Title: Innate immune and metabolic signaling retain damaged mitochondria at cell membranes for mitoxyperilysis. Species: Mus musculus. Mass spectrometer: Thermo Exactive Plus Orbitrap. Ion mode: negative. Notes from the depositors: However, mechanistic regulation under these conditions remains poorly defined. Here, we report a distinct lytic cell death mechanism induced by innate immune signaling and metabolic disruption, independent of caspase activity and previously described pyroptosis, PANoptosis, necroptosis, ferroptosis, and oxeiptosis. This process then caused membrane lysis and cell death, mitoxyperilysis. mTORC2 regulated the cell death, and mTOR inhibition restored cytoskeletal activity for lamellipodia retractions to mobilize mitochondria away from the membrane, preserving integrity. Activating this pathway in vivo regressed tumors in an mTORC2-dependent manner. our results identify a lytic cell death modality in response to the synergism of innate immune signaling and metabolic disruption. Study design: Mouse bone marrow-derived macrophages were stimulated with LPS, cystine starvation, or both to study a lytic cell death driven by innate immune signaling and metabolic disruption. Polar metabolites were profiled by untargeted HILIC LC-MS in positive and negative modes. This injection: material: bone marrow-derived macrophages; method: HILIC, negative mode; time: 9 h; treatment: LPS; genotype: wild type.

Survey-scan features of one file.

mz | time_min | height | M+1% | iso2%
204.0665 | 9.79 | 1.7e5 | - | -
762.5222 | 9.79 | 1.5e5 | - | -
661.2984 | 9.79 | 1.4e5 | - | -
141.9968 | 9.79 | 9.6e4 | - | -
269.0277 | 9.79 | 9.1e4 | - | -
647.4673 | 9.79 | 8.4e4 | - | -
899.5338 | 9.79 | 7.4e4 | - | -
428.1594 | 9.79 | 7.4e4 | - | -
396.1365 | 9.79 | 7.0e4 | - | -
625.2077 | 9.79 | 6.9e4 | - | -
85.0096 | 9.79 | 6.8e4 | - | -
112.0405 | 9.79 | 6.3e4 | - | -
781.4907 | 9.79 | 6.3e4 | - | -
140.9830 | 9.79 | 5.0e4 | - | -
130.9572 | 9.79 | 4.4e4 | - | -
507.2724 | 9.82 | 5.0e5 | 22 | -
392.1828 | 9.82 | 4.2e5 | 18 | -
85.0088 | 9.82 | 1.0e5 | - | -
128.9812 | 9.82 | 9.9e4 | - | -
747.5193 | 9.82 | 9.5e4 | - | -
360.1598 | 9.82 | 8.9e4 | - | -
179.0349 | 9.82 | 8.2e4 | - | -
746.4995 | 9.82 | 8.2e4 | 42 | -
300.0393 | 9.82 | 7.0e4 | - | -
351.1383 | 9.82 | 5.8e4 | - | -
174.0031 | 9.82 | 5.7e4 | - | -
873.5182 | 9.82 | 5.2e4 | - | -
780.4785 | 9.82 | 4.7e4 | - | -
140.0353 | 9.82 | 4.6e4 | - | -
877.5486 | 9.82 | 4.4e4 | - | -
495.2725 | 9.86 | 1.7e5 | - | -
746.5153 | 9.86 | 1.2e5 | - | -
750.5486 | 9.86 | 8.7e4 | - | -
735.5039 | 9.86 | 8.4e4 | - | -
483.2725 | 9.90 | 6.5e5 | 21 | -
722.5160 | 9.90 | 2.8e5 | 47 | 23
394.1442 | 9.90 | 2.7e5 | - | -
430.1208 | 9.90 | 2.2e5 | 26 | 36
158.0822 | 9.90 | 2.0e5 | - | -
748.5336 | 9.90 | 1.4e5 | 70 | -
